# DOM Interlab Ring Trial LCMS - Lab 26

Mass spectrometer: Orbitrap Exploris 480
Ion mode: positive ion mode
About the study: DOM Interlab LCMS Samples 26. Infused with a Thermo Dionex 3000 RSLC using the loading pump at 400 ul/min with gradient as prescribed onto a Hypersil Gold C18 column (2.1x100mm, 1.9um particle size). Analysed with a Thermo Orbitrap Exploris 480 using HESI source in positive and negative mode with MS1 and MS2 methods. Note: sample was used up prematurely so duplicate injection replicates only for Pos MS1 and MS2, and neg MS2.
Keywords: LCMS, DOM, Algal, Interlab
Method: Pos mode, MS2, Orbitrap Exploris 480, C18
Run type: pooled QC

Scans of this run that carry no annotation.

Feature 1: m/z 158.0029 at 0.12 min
78.9970|1%;97.0074|11%;106.9918|19%;111.9680|2%;114.9712|1%;125.0023|100%;129.9783|1%;148.0184|3%;152.9969|1%;158.0025|8%

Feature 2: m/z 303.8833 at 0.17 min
55.0232|2%;68.9402|2%;116.9812|3%;137.8731|3%;145.1815|2%;145.9375|2%;192.2024|2%;202.0777|100%;203.0856|21%;208.8831|21%;226.8935|27%;243.8668|3%;252.8716|3%;280.8673|23%

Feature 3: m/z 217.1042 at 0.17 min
49.9147|2%;155.0701|4%;173.0812|3%;178.0001|3%;202.0777|100%;203.0855|26%;217.1047|73%

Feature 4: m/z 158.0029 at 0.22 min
78.9971|1%;97.0076|11%;106.9920|18%;125.0026|100%;130.0081|1%;139.0182|1%;148.0188|4%;158.0029|9%

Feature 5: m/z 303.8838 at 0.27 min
86.9007|3%;155.8730|3%;164.0589|4%;190.8729|3%;202.0777|100%;203.0857|19%;203.9272|3%;208.8831|27%;226.8937|42%;228.9769|3%;234.8088|3%;252.8722|4%;280.8678|25%;298.8789|4%

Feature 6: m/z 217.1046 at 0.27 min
64.9811|3%;155.0700|3%;202.0777|100%;203.0834|22%;217.1048|92%

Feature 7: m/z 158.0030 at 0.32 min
78.9971|2%;97.0076|12%;106.9919|17%;114.9716|1%;125.0025|100%;148.0187|3%;152.9973|1%;158.0028|9%

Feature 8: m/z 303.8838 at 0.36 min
61.9260|3%;88.8731|3%;89.9808|3%;139.0490|3%;190.8725|7%;202.0777|100%;203.0840|14%;208.8830|48%;226.8936|64%;280.8679|49%;298.8783|4%

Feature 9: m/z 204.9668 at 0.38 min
202.0777|100%;203.0839|17%

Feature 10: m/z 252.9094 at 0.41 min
68.9393|3%;103.0504|3%;121.9663|19%;125.0600|4%;126.8666|5%;138.8690|3%;144.9827|3%;185.9037|15%;189.0045|3%;202.0777|100%;203.0843|21%;229.8937|22%

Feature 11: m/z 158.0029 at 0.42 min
78.9969|4%;97.0076|12%;106.9919|29%;111.9685|1%;114.9713|2%;125.0025|100%;148.0186|3%;152.9976|2%;158.0028|9%

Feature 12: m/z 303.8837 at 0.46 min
57.9604|3%;83.9339|3%;127.1159|3%;180.8878|3%;202.0777|100%;203.0840|22%;208.8830|48%;226.8935|87%;280.8676|69%;303.8842|6%

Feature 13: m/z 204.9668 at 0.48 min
54.9247|3%;71.8777|3%;81.1062|3%;145.1019|4%;148.1772|3%;159.1174|3%;177.0918|4%;202.0777|100%;203.0848|25%

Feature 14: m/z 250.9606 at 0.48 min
123.0803|2%;133.9698|3%;202.0777|100%;203.0835|18%;204.9290|5%;222.9394|6%;227.9449|15%;236.7932|3%

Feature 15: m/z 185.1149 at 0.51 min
97.0648|4%;99.9694|5%;112.9761|4%;113.9635|3%;116.9720|9%;117.9797|100%;121.1012|4%;131.9747|2%;135.9905|3%;139.9882|5%;140.9960|4%;143.9591|8%;158.0113|2%;161.9450|6%;161.9695|35%;179.9556|6%;179.9804|4%;185.1148|48%

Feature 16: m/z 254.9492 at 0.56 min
83.0854|4%;111.0438|4%;121.0090|3%;121.1008|4%;121.9662|6%;123.9594|3%;123.9645|8%;139.0750|4%;169.9329|10%;187.9016|6%;195.1380|7%;202.0777|100%;203.0853|20%;213.9227|47%;231.8910|16%;231.9331|18%;236.9396|3%;254.9500|5%

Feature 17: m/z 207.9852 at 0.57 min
155.0268|2%;156.9739|2%;166.9592|3%;174.9852|7%;184.9693|100%;202.0777|51%;202.9801|3%;203.0856|10%;207.9856|12%

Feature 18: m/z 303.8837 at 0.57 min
57.0241|4%;57.0285|3%;89.9832|3%;202.0777|100%;203.0843|19%;208.8830|45%;223.1856|3%;226.8936|67%;252.8723|4%;266.8697|3%;280.8678|50%;287.8383|4%;291.7021|3%

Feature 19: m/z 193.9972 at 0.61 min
49.0026|3%;58.0652|24%;135.0441|100%;142.9784|11%;149.0122|6%;170.9730|21%;188.9239|3%

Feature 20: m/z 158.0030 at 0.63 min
78.9971|3%;97.0076|10%;106.9919|29%;125.0025|100%;139.0182|2%;148.0185|3%;152.9975|1%;158.0029|10%

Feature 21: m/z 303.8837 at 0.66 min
202.0777|100%;203.0851|20%;208.8830|22%;221.1171|3%;226.8935|40%;249.1327|2%;252.8727|3%;280.8676|36%;297.0544|3%

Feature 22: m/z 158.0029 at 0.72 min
78.9970|4%;97.0075|10%;106.9919|30%;125.0025|100%;130.0078|1%;139.0181|1%;147.0232|1%;148.0184|3%;152.9971|1%;158.0028|10%

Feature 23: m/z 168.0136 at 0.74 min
84.9599|7%;97.8544|4%;126.9721|15%;130.9821|14%;144.9826|20%;144.9975|100%;152.8308|5%;168.0137|6%

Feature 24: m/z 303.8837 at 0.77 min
56.0747|4%;65.9848|3%;94.8618|3%;118.0153|3%;152.8056|4%;187.1731|4%;190.8728|8%;202.0777|100%;203.0852|20%;208.8831|58%;226.8935|80%;236.8785|4%;240.7501|4%;280.8678|66%;303.8842|4%

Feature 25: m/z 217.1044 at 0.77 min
152.8783|3%;155.0712|3%;158.9439|3%;197.9381|3%;200.1866|3%;202.0777|100%;203.0855|25%;217.1048|87%

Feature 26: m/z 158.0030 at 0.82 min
78.9971|2%;97.0075|10%;106.9919|30%;111.9682|2%;114.9715|2%;125.0025|100%;129.9788|1%;148.0185|2%;152.9974|2%;158.0029|9%

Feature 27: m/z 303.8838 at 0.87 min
82.8964|3%;83.1078|3%;124.0298|3%;137.9512|3%;144.9243|4%;144.9414|3%;152.9306|3%;180.8885|4%;190.8727|6%;202.0777|100%;203.0852|15%;208.8829|68%;226.8936|92%;254.8876|3%;266.2787|3%;280.8675|57%;280.9057|3%;298.8779|5%

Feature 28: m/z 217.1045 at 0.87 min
52.9834|3%;53.9308|3%;95.8728|3%;107.9821|3%;171.1165|3%;173.0807|4%;202.0777|100%;203.0850|19%;217.1047|82%

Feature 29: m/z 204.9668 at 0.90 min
53.9419|3%;73.0427|2%;78.0812|2%;118.9422|3%;119.0008|2%;124.9562|2%;127.0744|2%;156.8895|3%;163.1117|3%;177.1278|3%;202.0777|100%;203.0836|21%

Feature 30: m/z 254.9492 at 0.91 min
121.9664|3%;123.9647|4%;128.8646|4%;130.0213|2%;139.0757|3%;144.9823|4%;152.8765|3%;152.8837|3%;153.0910|2%;154.8017|2%;187.9020|8%;195.1379|3%;202.0777|100%;203.0845|20%;211.0927|2%;213.9226|5%;231.8910|12%;254.9487|3%

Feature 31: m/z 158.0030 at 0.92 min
78.9972|2%;97.0076|12%;106.9919|18%;111.9685|1%;114.9715|2%;125.0025|100%;148.0184|3%;152.9974|2%;158.0028|8%

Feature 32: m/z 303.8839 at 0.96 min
84.0839|2%;152.8694|3%;180.1499|3%;190.0688|3%;190.8727|5%;202.0777|100%;203.0844|19%;208.8827|45%;226.8935|69%;233.8193|3%;252.8733|3%;254.8885|3%;274.1127|3%;280.8678|53%;298.8783|5%

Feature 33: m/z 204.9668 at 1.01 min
89.9406|3%;107.8738|3%;123.9963|3%;130.1157|3%;145.0654|3%;163.1118|3%;176.9724|3%;202.0777|100%;203.0852|23%

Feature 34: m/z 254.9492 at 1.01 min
75.8936|2%;111.0440|6%;114.1225|3%;117.8777|3%;121.9661|5%;123.9646|6%;128.8647|4%;147.8507|3%;149.1328|3%;187.9021|6%;191.1056|3%;195.1017|3%;195.1379|4%;202.0777|100%;203.0851|22%;213.9228|9%;231.8912|11%

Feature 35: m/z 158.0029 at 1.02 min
97.0075|11%;106.9919|17%;114.9714|2%;125.0025|100%;148.0187|3%;152.9972|1%;158.0029|9%

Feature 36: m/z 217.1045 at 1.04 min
76.0308|3%;97.0649|4%;111.0447|3%;111.0551|3%;199.0975|3%;202.0777|100%;203.0855|23%;217.1048|69%

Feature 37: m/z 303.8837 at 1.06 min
70.0788|3%;103.8777|3%;165.8718|3%;185.9037|3%;190.8725|6%;202.0777|100%;203.0856|26%;208.8829|51%;226.8935|73%;254.8876|4%;262.8570|4%;280.8677|56%;298.8782|5%;303.8847|4%

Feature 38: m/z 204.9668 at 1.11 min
110.0036|3%;134.1569|3%;143.9920|3%;176.9722|3%;181.9498|3%;195.7765|3%;202.0777|100%;203.0848|24%

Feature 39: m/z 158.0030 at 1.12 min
78.9970|2%;97.0075|11%;106.9919|18%;114.9715|2%;125.0025|100%;148.0183|3%;152.9970|2%;158.0029|9%

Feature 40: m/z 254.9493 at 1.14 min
74.9655|4%;95.0856|4%;107.0848|3%;121.9662|9%;123.0812|3%;123.9644|5%;128.8647|6%;140.1674|3%;152.0339|3%;169.9332|4%;187.9021|7%;195.1020|3%;195.1383|4%;202.0777|100%;203.0842|24%;213.9231|10%;231.8916|11%

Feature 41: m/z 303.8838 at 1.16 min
58.8965|4%;72.0125|3%;139.1482|3%;190.8731|4%;202.0777|100%;203.0847|18%;208.8831|46%;226.8936|69%;236.8774|4%;248.7507|3%;251.2633|3%;252.8734|3%;254.8887|6%;280.8675|56%;298.8781|4%

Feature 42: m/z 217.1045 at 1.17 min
173.0811|5%;175.1116|3%;178.9682|4%;202.0777|100%;203.0844|27%;217.1049|70%

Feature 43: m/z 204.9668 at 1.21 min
65.0682|3%;89.8617|3%;159.1167|4%;163.1120|4%;202.0777|100%;203.0850|23%

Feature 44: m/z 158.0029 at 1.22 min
78.9971|1%;97.0076|11%;106.9919|17%;114.9714|2%;125.0025|100%;148.0183|3%;152.9974|1%;158.0028|8%

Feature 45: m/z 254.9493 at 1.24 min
95.0854|3%;111.0444|5%;118.8539|3%;121.9662|8%;123.9644|6%;128.8648|5%;169.9328|5%;187.9021|9%;195.1379|9%;202.0777|100%;203.0850|20%;213.9224|9%;231.8915|17%;231.9324|4%

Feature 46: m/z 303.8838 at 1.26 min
56.0242|3%;58.9576|3%;126.0999|3%;138.0451|3%;151.8823|3%;202.0777|100%;203.0838|20%;208.8830|45%;226.8936|80%;248.2714|3%;265.9169|3%;280.8676|46%;303.8838|4%

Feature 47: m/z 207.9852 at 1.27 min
46.9814|3%;67.9332|3%;68.8950|4%;174.9852|6%;184.9693|75%;202.0777|100%;203.0842|27%;207.9851|7%

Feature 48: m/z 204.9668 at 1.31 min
85.0770|3%;202.0777|100%;203.0851|23%

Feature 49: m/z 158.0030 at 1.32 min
97.0075|12%;106.9919|19%;114.9715|2%;125.0025|100%;130.0077|1%;148.0184|3%;152.9975|2%;158.0028|9%

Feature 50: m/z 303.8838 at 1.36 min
100.0306|3%;138.0436|2%;152.8878|2%;180.8879|4%;188.2201|3%;202.0777|100%;203.0849|24%;208.8829|38%;226.8936|72%;230.0920|2%;236.8787|4%;248.9144|2%;254.8888|3%;280.8676|47%;298.8785|5%

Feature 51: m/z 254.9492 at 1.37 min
64.0771|3%;95.0852|3%;121.9664|7%;123.9644|4%;128.8646|4%;142.8368|3%;169.9335|3%;187.9020|9%;195.1019|3%;195.1379|3%;202.0777|100%;203.0849|18%;208.8755|3%;213.9231|9%;231.8792|3%;231.8910|15%;231.9333|4%;236.9396|3%

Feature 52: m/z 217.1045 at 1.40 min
202.0777|84%;203.0843|15%;217.1048|100%

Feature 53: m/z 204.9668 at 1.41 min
97.0648|3%;114.9715|5%;159.1170|3%;202.0777|100%;203.0845|19%

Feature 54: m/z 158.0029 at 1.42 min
78.9969|1%;97.0075|12%;106.9919|17%;114.9714|2%;125.0025|100%;130.0082|1%;148.0184|4%;152.9971|2%;158.0028|8%

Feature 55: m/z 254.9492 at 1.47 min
53.9509|3%;121.9664|7%;123.9642|7%;128.8646|5%;165.0456|3%;187.9017|10%;195.1022|3%;195.1384|6%;202.0777|100%;203.0834|20%;208.8761|3%;213.9224|8%;231.8918|15%;231.9335|4%;237.1848|4%

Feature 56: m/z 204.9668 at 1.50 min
50.0565|3%;55.9822|3%;134.8744|3%;145.1009|3%;149.0233|3%;163.1114|4%;202.0777|100%;203.0856|25%

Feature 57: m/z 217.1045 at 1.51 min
111.0440|3%;129.0339|3%;173.0813|4%;202.0777|100%;203.0848|23%;217.1049|88%

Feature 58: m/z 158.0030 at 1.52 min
78.9969|1%;97.0075|12%;106.9919|18%;114.9714|1%;125.0025|100%;130.0079|1%;148.0186|3%;152.9973|2%;158.0028|9%

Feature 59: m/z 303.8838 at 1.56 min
54.9835|3%;95.9085|3%;136.1723|3%;180.8884|4%;188.8562|3%;190.8731|6%;202.0777|100%;203.0834|21%;208.8830|64%;226.8936|90%;236.8766|4%;238.0580|3%;268.2616|3%;280.8676|58%;281.1116|4%;302.0192|3%

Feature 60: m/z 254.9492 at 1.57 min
84.0925|3%;95.0856|4%;121.9662|8%;123.9644|4%;128.8648|7%;187.9020|10%;195.1384|5%;202.0777|100%;203.0854|17%;213.9226|10%;231.8917|11%;231.9334|5%

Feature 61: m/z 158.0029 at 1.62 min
78.9971|2%;97.0075|11%;106.9919|18%;114.9714|2%;125.0025|100%;130.0079|1%;147.0230|1%;148.0182|3%;152.9975|2%;158.0028|10%

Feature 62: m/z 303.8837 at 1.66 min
165.8568|3%;190.8727|9%;202.0777|100%;203.0829|17%;208.8830|51%;226.8933|73%;280.8675|58%;298.8783|4%;303.8838|5%

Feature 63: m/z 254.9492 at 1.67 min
111.0442|5%;121.9662|7%;123.9645|6%;128.8647|4%;149.1323|3%;167.1077|3%;177.0917|3%;187.9020|10%;195.1374|3%;202.0777|100%;202.9734|3%;203.0839|21%;213.9228|8%;219.1033|3%;219.1382|4%;231.8908|16%;231.9326|4%;236.9383|4%

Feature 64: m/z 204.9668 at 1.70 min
94.9493|3%;145.1011|4%;163.1115|4%;186.9565|4%;190.8819|3%;191.2283|4%;202.0777|100%;203.0849|19%

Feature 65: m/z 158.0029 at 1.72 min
78.9972|1%;97.0076|11%;106.9919|17%;114.9715|2%;125.0025|100%;147.0232|1%;148.0186|4%;152.9977|1%;158.0029|8%

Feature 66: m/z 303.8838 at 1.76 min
116.8558|3%;190.8727|7%;202.0777|100%;203.0858|23%;208.8830|51%;226.8936|66%;231.9350|3%;254.8888|3%;280.8676|55%;298.8805|5%

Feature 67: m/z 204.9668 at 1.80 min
52.0383|3%;60.0553|3%;71.0302|3%;114.9716|3%;131.0580|3%;143.1282|3%;149.1324|3%;163.1118|4%;169.1006|3%;201.1382|3%;202.0777|100%;203.0839|22%

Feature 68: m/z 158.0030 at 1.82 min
78.9971|2%;97.0076|11%;106.9919|18%;114.9715|2%;125.0025|100%;147.0236|1%;148.0185|4%;158.0028|8%

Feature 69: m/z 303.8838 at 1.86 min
180.8887|5%;202.0777|100%;203.0854|25%;208.8829|54%;226.8936|72%;280.8677|53%;303.8845|5%

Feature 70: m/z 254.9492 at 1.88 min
51.0285|3%;121.9664|7%;123.9644|4%;128.8643|5%;146.9799|3%;187.9019|10%;195.1381|5%;201.0925|3%;202.0777|100%;203.0830|20%;208.2442|3%;213.9229|10%;219.1001|3%;223.0793|3%;231.8909|16%;231.9334|4%

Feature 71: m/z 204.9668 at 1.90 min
68.9305|3%;84.8682|3%;142.9438|4%;162.0097|3%;202.0777|100%;203.0854|27%

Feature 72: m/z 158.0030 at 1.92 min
78.9971|1%;97.0076|11%;106.9919|18%;114.9716|1%;125.0025|100%;148.0187|3%;152.9973|1%;158.0028|8%

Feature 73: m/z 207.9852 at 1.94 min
125.9862|3%;174.9852|7%;184.9693|77%;187.2102|3%;202.0777|100%;202.9810|3%;203.0862|18%;207.9855|11%

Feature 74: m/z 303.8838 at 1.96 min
185.9991|3%;190.8730|4%;202.0777|100%;203.0858|25%;208.8829|50%;226.8935|70%;249.9101|4%;252.8728|4%;280.8675|56%;298.8778|3%
